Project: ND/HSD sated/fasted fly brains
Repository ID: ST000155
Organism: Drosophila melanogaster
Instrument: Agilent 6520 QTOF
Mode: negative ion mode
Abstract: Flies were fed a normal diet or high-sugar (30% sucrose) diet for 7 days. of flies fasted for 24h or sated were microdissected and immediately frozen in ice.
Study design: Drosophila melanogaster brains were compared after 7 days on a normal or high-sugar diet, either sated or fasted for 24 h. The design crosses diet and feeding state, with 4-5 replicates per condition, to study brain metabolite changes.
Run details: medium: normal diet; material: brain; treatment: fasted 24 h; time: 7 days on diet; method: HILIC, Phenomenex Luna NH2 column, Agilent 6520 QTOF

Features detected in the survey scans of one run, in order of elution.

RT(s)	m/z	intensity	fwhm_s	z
1694	330.979	7.6e2	9	-
1695	596.815	1.2e3	14	-
1695	291.087	1.2e3	30	-
1695	621.828	8.4e2	37	-
1695	700.800	8.0e2	9	1
1696	208.068	1.3e3	10	-
1697	810.963	1.0e3	28	1
1697	194.903	8.4e2	4	-
1697	168.962	8.1e2	11	-
1697	434.970	6.9e2	14	-
1698	997.013	7.7e2	40	-
1698	400.863	6.8e2	22	-
1698	431.834	6.7e2	30	-
1699	138.936	1.1e3	78	-
1699	478.841	7.4e2	4	-
1699	937.485	6.8e2	24	1
1700	176.930	8.4e2	13	-
1700	560.810	7.6e2	9	-
1701	468.245	8.3e2	6	-
1701	98.952	7.0e2	11	-
1702	734.768	8.9e2	43	-
1704	212.915	1.1e3	61	-
1706	537.805	1.1e3	54	-
1706	270.932	8.6e2	10	-
1706	469.246	8.5e2	28	-
1706	312.979	7.6e2	7	-
1706	683.791	6.8e2	34	-
1707	313.909	9.9e2	8	-
1707	637.785	8.6e2	56	-
1707	293.176	6.7e2	9	-
1708	314.901	1.1e3	40	-
1708	193.053	8.2e2	11	-
1709	595.796	9.0e2	7	-
1711	413.860	1.4e3	17	-
1711	354.855	1.0e3	37	-
1712	285.098	1.1e3	21	-
1712	516.802	8.1e2	12	-
1712	681.793	7.9e2	110	-
1713	114.926	1.0e3	35	-
1713	595.787	8.7e2	6	-
1714	285.047	1.2e3	4	-
1714	330.913	1.0e3	29	-
1714	134.973	8.3e2	9	-
1714	374.849	7.0e2	6	-
1714	699.802	6.8e2	23	-
1715	330.917	1.3e3	19	-
1715	596.807	1.0e3	10	-
1715	478.834	7.9e2	13	-
1716	581.812	7.1e2	73	-
1717	458.830	1.8e3	115	1
1717	285.095	1.2e3	18	-
1717	313.905	7.2e2	13	-
1717	491.801	6.7e2	53	-
1718	194.939	1.9e3	28	-
1718	276.932	8.8e2	22	-
1718	199.170	7.6e2	51	-
1719	413.872	1.5e3	28	-
1719	358.881	8.8e2	45	-
1720	254.907	7.6e2	7	-
1720	198.951	7.3e2	11	-
1721	442.870	1.2e3	110	-
1723	291.092	7.6e2	14	-
1724	639.785	8.8e2	22	-
1724	196.907	8.7e2	8	-
1725	208.070	1.6e3	28	-
1725	413.823	1.4e3	43	-
1725	233.049	8.7e2	8	-
1725	502.832	8.4e2	7	-
1725	177.041	8.3e2	18	-
1725	317.892	6.7e2	40	-
1728	691.976	1.2e3	62	-
1728	330.917	1.1e3	11	-
1728	314.906	9.8e2	8	-
1728	478.838	8.9e2	52	-
1728	152.932	8.5e2	145	-
1729	416.267	6.8e2	21	-
1730	415.873	1.9e3	44	-
1730	193.056	1.1e3	23	-
1731	319.887	6.9e2	48	-
1732	209.067	7.9e2	13	-
1733	275.879	8.1e2	28	-
1734	196.904	9.8e2	38	-
1734	198.958	7.8e2	8	-
1735	536.807	2.1e3	42	-
1735	253.020	9.9e2	61	-
1736	416.873	1.3e3	67	-
1737	354.854	1.0e3	16	-
1738	356.993	1.2e3	46	-
1738	658.790	9.1e2	51	-
1739	208.071	1.5e3	15	-
1739	810.968	9.7e2	61	-
1740	285.099	1.4e3	37	-
1740	285.047	1.2e3	25	-
1742	441.875	1.2e3	15	-
1742	958.977	9.4e2	12	-
1742	554.819	7.7e2	43	-
1743	293.178	9.5e2	48	-
1744	141.016	8.8e2	14	-
1744	312.980	7.2e2	11	-
1746	330.985	8.5e2	6	-
1746	291.086	6.7e2	10	-
1748	150.936	1.3e3	130	-
1748	235.179	9.9e2	9	-
1748	537.805	7.9e2	26	-
1748	807.990	7.5e2	105	-
1748	313.908	6.7e2	35	-
1749	1030.012	1.4e3	78	-
1749	330.914	1.1e3	43	-
1749	380.969	6.9e2	7	-
1750	260.919	1.1e3	24	-
1750	212.914	9.3e2	34	-
1750	400.863	7.2e2	6	-
1751	441.871	1.3e3	35	-
1752	358.882	1.3e3	7	-
1752	287.912	9.3e2	62	-
1752	969.000	7.6e2	70	-
1752	276.929	6.8e2	17	-
1753	253.019	1.1e3	28	-
1753	272.879	9.1e2	29	-
1753	683.789	7.7e2	39	-
1753	640.781	7.4e2	39	-
1753	697.463	7.0e2	33	1
1755	233.045	1.0e3	50	-
1755	287.908	8.8e2	18	-
1755	291.090	7.1e2	9	-
1755	129.092	6.7e2	35	-
1756	174.060	8.5e2	56	-
1756	312.984	7.1e2	8	-
1756	227.201	6.6e2	16	-
1758	285.047	1.3e3	30	-
1758	499.842	1.2e3	93	-
1758	596.814	1.1e3	44	-
1758	171.140	8.4e2	14	-
1758	196.902	8.1e2	8	-
1759	639.784	1.0e3	36	-
1759	612.786	9.7e2	69	-
1760	314.899	1.0e3	8	-
1760	372.868	8.3e2	45	-
1761	354.857	9.5e2	49	-
1762	177.042	9.0e2	8	-
1762	138.937	8.9e2	38	-
1763	417.075	9.7e2	6	-
1763	212.910	8.5e2	6	-
1763	313.906	8.3e2	23	-
1764	502.837	9.6e2	92	-
1764	195.033	7.1e2	23	-
1764	722.471	7.0e2	63	-
1766	553.820	8.6e2	29	-
1767	272.882	8.8e2	14	-
1768	254.905	8.2e2	16	-
1771	227.201	7.2e2	25	-
1772	536.806	2.0e3	94	1
1772	413.876	1.2e3	6	-
1772	413.822	9.5e2	6	-
1773	379.909	9.7e2	35	-
1775	455.835	1.6e3	101	-
1775	621.821	7.4e2	36	-
1776	700.798	8.4e2	85	-
1777	260.918	1.3e3	46	-
1777	177.040	1.0e3	13	-
1777	196.904	9.5e2	5	-
1778	314.903	1.0e3	30	-
1779	622.823	8.4e2	52	-
1780	374.856	8.4e2	16	-
1781	415.874	1.5e3	79	-
1781	560.806	9.1e2	90	-
1781	364.885	8.0e2	14	-
1781	810.958	7.6e2	11	-
1782	288.909	2.1e3	100	-
1782	212.913	9.6e2	38	-
1782	247.047	8.2e2	51	-
1784	711.476	1.1e3	34	-
1785	339.894	7.7e2	7	-
1785	272.878	7.1e2	10	-
1786	658.792	7.6e2	38	-
1786	313.908	7.6e2	51	-
1787	478.835	7.0e2	19	-
1788	194.937	2.1e3	91	-
1788	441.871	1.4e3	68	-
1788	272.882	8.8e2	10	-
1788	176.929	7.3e2	12	-
1789	1034.991	1.2e3	131	-
1789	330.914	1.0e3	33	-
1789	247.052	7.6e2	6	-
1791	120.038	1.1e3	56	-
1791	253.023	9.9e2	12	-
1791	196.905	9.9e2	29	-
1791	247.048	8.6e2	13	-
1792	399.863	1.1e3	90	-
1793	285.098	1.7e3	35	-
1793	259.919	1.3e3	16	-
1793	413.823	1.1e3	46	-
1793	134.975	6.9e2	8	-
1793	254.906	6.9e2	31	-
1794	274.880	2.0e3	166	-
1794	168.964	9.8e2	22	-
1794	596.817	9.0e2	25	-
1794	553.818	7.6e2	85	-
1795	434.970	1.0e3	103	-
1796	881.024	7.2e2	85	-
